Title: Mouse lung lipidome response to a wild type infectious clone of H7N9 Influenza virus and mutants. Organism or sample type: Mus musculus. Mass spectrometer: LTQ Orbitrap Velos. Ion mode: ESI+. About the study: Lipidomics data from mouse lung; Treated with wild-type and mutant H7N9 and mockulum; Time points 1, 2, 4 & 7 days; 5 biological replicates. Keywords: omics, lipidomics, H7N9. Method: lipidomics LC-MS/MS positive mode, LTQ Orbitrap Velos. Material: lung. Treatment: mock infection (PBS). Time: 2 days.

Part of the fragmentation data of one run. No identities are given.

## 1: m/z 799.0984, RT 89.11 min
411.0666 151
429.2672 124
525.7648 172
605.2263 193
711.7433 209
737.8020 154
738.7831 218
739.7380 792
740.7339 409
741.6223 194
755.5442 208
780.9102 651
781.8711 999
782.6019 121

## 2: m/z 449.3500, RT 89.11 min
95.0851 505
107.0841 520
109.1005 611
123.0416 572
123.0799 428
149.0233 897
150.0256 999
151.1473 504
361.3038 677
389.2136 556
389.2588 479
414.3213 421
431.3109 806
431.3516 461

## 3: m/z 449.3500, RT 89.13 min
99.0858 193
100.1104 161
141.1132 819
142.1064 529
289.1176 392
290.1890 861
291.1641 999
308.1881 257
309.1874 301
361.3179 147
389.2814 493
391.3238 135
431.3989 945
432.5047 182

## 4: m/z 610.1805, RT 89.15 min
149.0439 132
221.0827 276
239.0933 138
266.9971 43
281.0493 148
283.2614 118
285.0078 300
299.0599 188
344.9733 46
355.0675 999
400.9824 106
415.0342 90
418.9916 65

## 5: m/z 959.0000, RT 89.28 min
581.5304 125
827.3772 115
857.3877 150
874.4120 122
884.8817 316
895.8424 181
896.9722 133
898.7843 531
899.7899 167
900.9823 395
901.7008 158
912.8477 126
940.9324 999
941.6791 252

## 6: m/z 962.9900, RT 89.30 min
674.6584 231
689.8836 151
804.4669 179
831.6611 214
875.6361 149
878.4023 205
888.6479 118
902.9082 284
903.6097 203
905.0708 999
918.6226 150
928.1010 246
944.7661 717
945.8485 721

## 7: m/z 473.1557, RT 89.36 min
103.0748 145
116.9672 200
123.0408 74
181.0829 62
195.0346 999
195.0957 48
209.0760 68
237.0817 336
255.1196 74
267.1188 87
296.9396 137
325.1598 76
361.1519 76
417.2153 143

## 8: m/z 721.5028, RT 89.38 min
100.1115 74
123.0413 83
181.0820 71
184.0720 999
185.0753 161
200.8022 57
211.0948 80
255.1197 124
380.7016 62
419.3995 60
450.4210 73
533.3807 67
618.5962 69
661.4372 82

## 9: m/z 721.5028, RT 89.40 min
485.4110 194
517.3080 241
533.4011 226
561.5575 251
575.4297 228
623.6431 429
633.4508 209
647.5763 312
661.5709 999
663.4608 403
664.5615 270
703.1394 502
703.7402 748
704.6057 321

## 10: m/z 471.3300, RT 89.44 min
209.0663 231
253.2142 242
270.2598 254
271.1878 404
281.1360 231
331.1689 284
339.2105 262
341.2664 237
383.2770 294
397.2678 339
411.2274 532
413.3431 365
453.3445 999
454.2325 265

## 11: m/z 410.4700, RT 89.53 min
216.9268 967
279.1072 112
311.2448 73
325.0685 118
349.2316 78
350.2949 347
351.2853 124
352.2205 154
353.2762 105
365.3611 61
369.1378 115
375.3474 90
392.2907 999
393.2579 627

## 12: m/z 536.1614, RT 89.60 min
149.0440 573
167.0544 114
221.0831 123
223.0620 96
239.0928 47
281.0495 773
299.0601 999
326.9642 51
341.0160 95
344.9743 222
359.0267 150
415.0343 442
417.8542 82
476.8679 70

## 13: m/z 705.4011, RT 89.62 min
123.0409 91
181.0816 93
184.0722 345
197.0753 42
237.1098 43
239.1206 43
253.1382 63
255.1181 65
259.0632 999
351.1833 49
453.2148 107
469.3266 246
512.8985 57
579.3552 137

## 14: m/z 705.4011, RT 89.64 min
259.0492 634
469.3844 999
579.4237 78
631.4734 55
645.5190 81
687.6011 121

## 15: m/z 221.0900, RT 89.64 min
102.9518 14
104.9674 35
116.9674 23
118.9830 331
132.9984 21
160.9256 15
161.0296 293
179.0401 88
221.0865 999

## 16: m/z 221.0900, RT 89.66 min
123.0825 65
125.0547 55
137.1313 120
139.1447 83
151.1377 69
161.0590 450
163.1234 212
165.1961 119
175.1967 83
179.1373 256
180.0311 63
193.2087 163
203.1189 999
204.0162 156

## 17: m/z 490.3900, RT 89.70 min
391.3770 602
402.2405 147
427.2877 116
429.7381 99
430.5266 186
431.4897 140
432.3454 134
433.3454 168
445.4155 299
455.3702 201
471.5443 107
472.4131 999
473.3307 636
481.9334 185

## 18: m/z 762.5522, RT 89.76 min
100.1115 999
184.0719 636
495.2628 85
551.3245 149
607.3860 98

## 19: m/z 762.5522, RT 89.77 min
184.0092 127
607.4746 91
663.5171 999
702.6334 47
744.4911 75
745.6694 49

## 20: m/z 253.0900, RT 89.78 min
100.1117 44
108.9259 433
116.9675 52
126.9364 112
132.9622 145
150.9724 43
168.9830 999
179.0665 42
195.0347 41
211.0296 224
235.1667 40

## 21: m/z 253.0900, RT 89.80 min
168.9590 96
179.1406 46
193.0051 141
194.9350 190
197.1304 44
210.9835 999
217.1839 104
235.1448 513

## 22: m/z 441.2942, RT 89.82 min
193.0511 45
258.9805 71
269.2086 116
283.2057 107
309.1721 79
311.1251 122
315.1113 74
353.2122 84
367.1133 56
381.2172 180
383.1929 72
423.2627 336
424.3342 128
441.2923 999

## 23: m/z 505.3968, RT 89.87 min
251.1350 90
281.0840 97
353.2273 97
417.4443 144
431.3008 92
445.3407 431
447.1835 350
460.5060 103
462.4973 124
469.4695 99
486.5924 135
487.4431 999
488.4499 310
497.0973 95

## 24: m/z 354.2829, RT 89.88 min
103.0708 999
175.0310 662
336.3973 80
337.2258 311

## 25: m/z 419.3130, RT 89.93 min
85.1113 171
127.0561 590
148.9554 119
261.0855 68
275.0609 999
289.2245 86
293.1234 270
331.2953 52
345.2845 44
359.2842 50
361.1074 43
363.1721 43
401.3108 205
402.3269 69

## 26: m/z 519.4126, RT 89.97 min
181.1474 95
195.1452 97
255.1543 136
313.2248 130
327.2558 113
371.2643 146
403.3870 87
431.4064 99
445.3004 224
459.3718 434
461.1048 246
500.5590 112
501.4933 999
502.5454 163

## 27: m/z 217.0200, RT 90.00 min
121.1131 73
129.1525 92
155.0299 490
155.8639 97
157.1416 571
158.0294 247
159.1082 89
161.1291 118
173.1053 669
175.1134 336
175.9678 647
185.1861 152
199.1911 999
200.1651 163

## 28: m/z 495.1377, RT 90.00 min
259.0634 999
383.1382 92
439.2005 192

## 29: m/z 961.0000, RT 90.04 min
661.6163 87
713.7209 86
756.6920 222
757.8162 91
798.7576 102
800.8275 157
832.1473 90
900.9368 257
903.0798 255
918.7291 80
924.9216 138
925.8717 455
942.8447 516
943.9476 999

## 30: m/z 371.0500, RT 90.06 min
129.0740 91
147.0488 65
195.0924 70
241.1736 82
259.1586 295
311.1728 58
329.0418 317
353.2429 149
355.1094 999

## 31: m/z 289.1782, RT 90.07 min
104.9919 92
106.0857 520
107.0891 171
116.9085 165
124.9990 68
144.9395 150
172.9705 999
174.9134 734
179.0704 71
227.1976 57
228.2025 178
229.0325 253
271.1648 64
271.2037 103
